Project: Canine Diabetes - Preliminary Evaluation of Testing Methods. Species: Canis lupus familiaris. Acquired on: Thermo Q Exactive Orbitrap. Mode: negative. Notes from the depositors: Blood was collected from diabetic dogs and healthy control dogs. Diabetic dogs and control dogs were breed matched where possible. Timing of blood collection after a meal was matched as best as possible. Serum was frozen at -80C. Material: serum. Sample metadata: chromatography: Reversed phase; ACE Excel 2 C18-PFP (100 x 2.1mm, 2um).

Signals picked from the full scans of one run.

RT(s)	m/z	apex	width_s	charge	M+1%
488	197.9632	7.6e4	14	-	-
488	92.0250	1.3e5	5	-	-
488	440.2513	7.6e4	2	1	26
489	215.0922	1.4e5	3	1	11
489	119.9470	9.7e4	14	-	-
489	201.1132	4.2e5	2	1	10
489	215.0019	7.6e4	4	-	-
490	747.3682	2.2e5	2	1	43
490	306.1016	4.8e5	2	1	13
490	310.9310	1.1e5	34	-	-
490	427.2337	1.7e5	2	1	25
491	163.0438	7.8e4	3	-	-
491	92.9276	7.1e4	46	-	-
491	745.8424	5.5e5	2	2	81
491	756.8332	9.4e4	2	2	67
491	297.0616	7.4e4	2	-	-
491	185.0277	6.1e5	4	1	8
492	170.9444	7.9e4	34	-	-
492	92.0250	1.2e5	8	-	-
493	234.1171	9.7e4	2	-	-
493	215.0921	1.6e5	3	1	9
493	209.0782	8.1e4	2	-	-
494	72.0079	1.1e5	1	-	-
494	268.0951	1.7e5	2	-	-
494	128.1084	1.4e5	2	-	-
494	284.0748	1.3e5	2	-	-
494	115.0267	9.0e4	2	-	-
494	497.1429	8.2e4	2	-	-
494	556.2552	8.0e4	1	-	-
494	308.0727	4.6e5	3	1	12
494	210.0713	3.0e5	2	1	7
494	297.9703	2.7e5	2	1	14
494	429.1554	2.6e5	2	1	22
494	370.0431	2.1e5	3	1	19
494	270.0745	1.9e5	2	-	-
494	435.1725	1.8e5	2	1	9
494	257.0753	1.6e5	3	-	-
494	292.0272	1.5e5	3	-	-
494	79.9565	1.0e5	2	-	-
494	298.0438	7.5e4	3	-	-
494	133.9680	4.8e5	115	-	-
494	407.0894	2.0e5	2	1	25
494	232.1170	1.9e5	2	1	24
494	318.0280	1.7e5	2	1	8
494	171.8593	1.6e5	1	-	-
494	172.3309	1.3e5	2	-	-
494	292.0572	7.5e4	2	-	-
494	172.3337	1.7e5	2	-	-
495	145.0869	1.1e5	2	-	-
495	365.1713	8.6e4	2	-	-
495	187.9784	9.0e4	71	-	-
495	279.9896	3.9e5	3	1	11
495	188.0930	2.6e5	3	1	10
495	306.1016	2.0e5	2	1	12
495	79.9567	1.2e5	3	-	-
495	74.0237	1.0e5	1	-	-
495	341.9601	9.4e4	3	1	12
495	347.9770	7.7e4	2	-	-
496	269.9609	9.8e4	4	1	13
496	256.0803	7.8e4	2	-	-
496	202.1085	2.2e5	2	1	10
496	322.0243	2.0e5	2	1	13
496	250.0252	1.6e5	2	1	12
496	74.0238	1.5e5	2	-	-
496	228.0433	1.3e5	2	1	11
496	157.0871	1.1e5	2	-	-
496	328.0412	9.0e4	2	-	-
496	230.9558	7.2e4	16	-	-
496	227.0858	1.9e5	2	1	14
497	250.0720	2.4e5	2	1	12
497	197.9632	7.8e4	15	-	-
498	230.1031	1.1e5	2	1	10
499	332.1253	1.4e5	2	1	16
499	185.0278	1.6e5	4	1	10
500	318.1380	7.2e4	2	-	-
500	247.1186	2.4e5	2	1	14
500	202.1085	1.7e5	2	1	10
501	245.0123	1.6e5	3	1	10
502	213.9638	2.9e5	4	1	7
502	92.0250	1.1e5	5	-	-
502	184.0977	7.3e4	3	-	-
502	308.1172	2.0e5	2	1	12
502	171.0664	1.7e5	2	1	9
503	543.2809	1.4e5	2	1	28
503	170.9444	8.0e4	15	-	-
505	236.0928	9.6e4	2	1	11
505	203.0827	1.6e5	3	-	-
505	176.0717	9.0e4	3	1	9
505	186.1135	1.5e5	2	1	11
505	119.9470	1.1e5	15	-	-
505	217.1080	2.7e5	2	1	10
505	202.1085	2.3e5	2	1	10
506	207.0774	1.5e5	2	1	9
506	164.0718	1.0e5	2	1	11
506	98.0245	9.4e4	26	-	-
506	92.0250	1.1e5	2	-	-
507	334.0278	2.1e5	2	1	10
507	243.9742	1.7e5	3	1	10
507	75.0267	2.4e5	2	-	-
507	262.0284	1.7e5	2	1	9
507	84.0449	1.3e5	2	-	-
507	340.0446	1.2e5	2	1	11
507	220.0648	9.2e4	2	1	19
507	737.3291	9.1e4	2	2	68
508	92.0250	1.2e5	2	-	-
508	129.9758	1.1e5	14	-	-
509	186.1135	3.0e5	2	1	10
509	268.0650	8.0e4	3	1	17
510	92.0067	2.1e5	31	-	-
510	233.0431	1.8e5	2	1	10
510	126.8811	1.3e5	3	-	-
510	128.8781	7.5e4	3	-	-
510	170.8334	9.7e4	3	-	-
510	158.8468	1.2e5	3	-	-
510	241.9614	8.4e4	2	-	-
511	316.0348	6.2e5	2	1	13
511	164.8361	5.8e5	3	1	2
511	487.1546	5.6e5	2	1	24
511	114.0195	5.3e5	2	-	-
511	290.0411	3.9e5	3	1	13
511	362.0406	1.5e5	2	1	14
511	71.0131	1.2e5	2	-	-
511	312.0236	8.6e4	3	-	-
511	322.0517	4.2e5	3	1	14
511	384.0225	2.0e5	3	1	13
511	257.9340	1.6e5	2	-	-
511	268.9428	1.0e5	58	-	-
511	509.1358	9.3e4	2	1	24
511	184.0979	1.3e5	2	1	9
512	170.8709	2.2e5	3	-	-
512	172.8679	1.5e5	3	-	-
512	168.8362	7.2e4	3	-	-
512	361.2232	1.4e5	4	1	25
512	215.0328	8.2e4	17	-	-
512	257.0126	2.6e5	4	1	12
513	88.0036	1.4e5	25	-	-
513	212.0024	1.4e5	5	-	-
513	151.0401	4.4e5	2	1	7
513	195.0638	5.7e5	2	1	9
513	257.0338	1.5e5	2	1	12
513	107.0501	1.1e5	2	1	8
514	263.0512	8.1e4	2	-	-
514	175.0974	1.1e5	11	-	-
516	249.0880	4.3e5	2	1	13
516	344.8933	1.5e5	4	1	8
516	186.1135	1.2e5	2	1	9
516	232.0283	9.7e4	3	-	-
516	336.0725	8.4e4	2	-	-
516	92.0250	1.3e5	9	-	-
516	375.1109	1.0e5	3	1	22
517	89.0241	2.3e5	108	-	-
517	347.1346	1.8e5	2	1	19
518	277.0328	1.4e5	2	1	13
518	361.2232	2.3e5	2	1	20
518	427.2336	7.4e4	2	1	27
519	375.1301	7.5e4	3	1	22
519	255.0850	8.5e4	3	1	10
519	129.0558	2.4e5	4	-	-
520	260.0539	9.0e4	2	-	-
521	271.0645	9.9e4	3	1	13
521	346.0966	8.8e4	3	1	14
523	361.2232	5.7e5	3	1	18
523	180.9731	4.5e5	105	-	-
524	217.1080	1.7e5	2	1	10
524	261.1342	7.5e4	2	1	14
524	233.0430	5.7e5	2	1	11
524	295.0134	1.5e5	2	1	12
524	223.0142	1.4e5	2	1	13
524	248.0961	1.2e5	2	1	13
524	301.0305	7.5e4	2	1	15
524	147.0453	1.4e5	2	-	-
525	186.1135	2.6e5	2	1	10
526	269.0100	2.4e5	3	1	13
526	96.9597	1.0e5	9	-	-
526	182.9885	3.0e5	25	1	4
526	176.9604	7.4e4	105	-	-
526	274.0697	2.9e5	2	1	15
526	158.9786	1.9e5	140	-	-
526	336.0402	7.9e4	2	1	13
527	93.0074	9.3e4	197	-	-
527	228.9939	8.3e4	23	-	-
528	166.9243	2.0e5	105	-	-
528	242.9433	5.9e5	105	-	-
528	164.9272	5.9e5	105	-	-
528	304.9139	1.5e5	104	-	-
528	317.1136	8.9e4	2	1	16
528	151.0396	1.8e5	4	-	-
529	175.9594	1.7e5	140	-	-
529	347.1347	8.5e4	2	1	19
531	192.0665	1.1e5	2	1	17
531	98.0245	8.3e4	9	-	-
531	394.1538	1.0e5	2	1	17
531	200.1291	2.0e5	2	1	11
532	207.0121	1.4e5	4	1	14
532	231.0773	5.5e5	2	1	14
532	201.1132	1.0e5	3	1	10
533	159.1026	2.5e5	2	1	8
533	269.1029	8.9e4	2	1	13
533	261.1342	4.7e5	2	1	12
534	236.0928	2.2e5	2	1	13
